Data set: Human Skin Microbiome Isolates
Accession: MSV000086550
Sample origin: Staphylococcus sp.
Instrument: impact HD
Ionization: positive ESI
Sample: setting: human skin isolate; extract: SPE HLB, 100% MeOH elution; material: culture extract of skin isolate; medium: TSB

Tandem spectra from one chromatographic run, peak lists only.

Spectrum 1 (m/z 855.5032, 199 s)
197.111 8
263.127 21
296.186 8
298.166 20
360.184 100
361.187 23
369.242 7
397.238 38
398.242 8
468.314 7
478.300 6
496.310 34
497.313 10
855.502 14

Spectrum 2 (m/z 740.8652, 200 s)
70.036 7
166.067 10
185.074 9
217.118 21
226.140 15
233.081 16
245.115 12
261.078 8
263.126 100
264.130 18
351.195 8
610.821 10
611.323 8
714.385 13

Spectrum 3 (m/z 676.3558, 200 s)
120.057 23
189.070 72
205.081 17
263.126 100
264.129 20
273.148 31
318.171 17
347.199 26
375.196 57
386.237 19
460.288 71
461.291 25
488.283 56
489.286 18

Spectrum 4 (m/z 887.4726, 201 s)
183.131 8
211.128 7
233.114 7
252.121 7
261.111 9
337.215 36
338.218 7
365.211 49
366.214 10
480.278 54
481.281 14
627.350 10
772.406 14
887.471 100

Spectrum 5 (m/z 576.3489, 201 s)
86.069 34
183.131 30
211.128 24
231.156 49
342.195 17
390.723 41
391.224 23
404.720 100
405.222 57
447.266 28
447.768 19
461.266 35
461.766 16
574.357 37

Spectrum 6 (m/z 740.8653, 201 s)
70.036 8
166.067 10
185.074 8
217.118 20
226.140 15
233.081 13
245.115 12
261.077 6
263.126 100
264.129 18
341.173 6
351.195 13
379.190 7
714.387 13

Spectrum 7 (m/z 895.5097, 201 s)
155.061 27
268.153 46
302.139 100
339.230 31
367.226 42
416.187 38
452.319 26
464.246 22
480.314 37
549.337 41
577.334 47
594.360 74
595.363 27
895.508 59

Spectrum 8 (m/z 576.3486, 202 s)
70.036 16
86.069 35
183.131 31
211.128 22
231.156 47
342.194 17
390.722 45
391.224 24
404.720 100
405.222 52
447.266 26
447.767 17
461.265 30
574.356 21

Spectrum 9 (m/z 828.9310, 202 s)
226.103 17
244.115 26
323.162 7
341.173 100
342.176 19
395.222 7
434.198 20
436.250 7
526.267 12
531.254 8
644.341 11
645.344 10
673.339 24
674.342 10

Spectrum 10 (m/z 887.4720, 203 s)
183.131 10
211.128 8
233.114 8
252.121 7
261.111 11
337.214 37
338.218 7
365.211 50
366.213 11
480.278 56
481.281 15
627.351 11
772.405 14
887.471 100

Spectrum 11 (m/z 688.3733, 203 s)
70.036 14
116.047 22
169.114 100
197.111 28
263.127 12
338.126 64
339.129 12
409.202 52
410.205 13
437.198 72
438.200 20
550.284 15
568.333 14
573.314 12

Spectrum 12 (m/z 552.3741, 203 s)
70.036 13
86.069 7
126.032 3
183.131 42
184.134 6
211.128 50
212.131 7
229.140 100
230.143 15
306.207 4
324.219 9
342.230 5
439.286 3
552.374 7
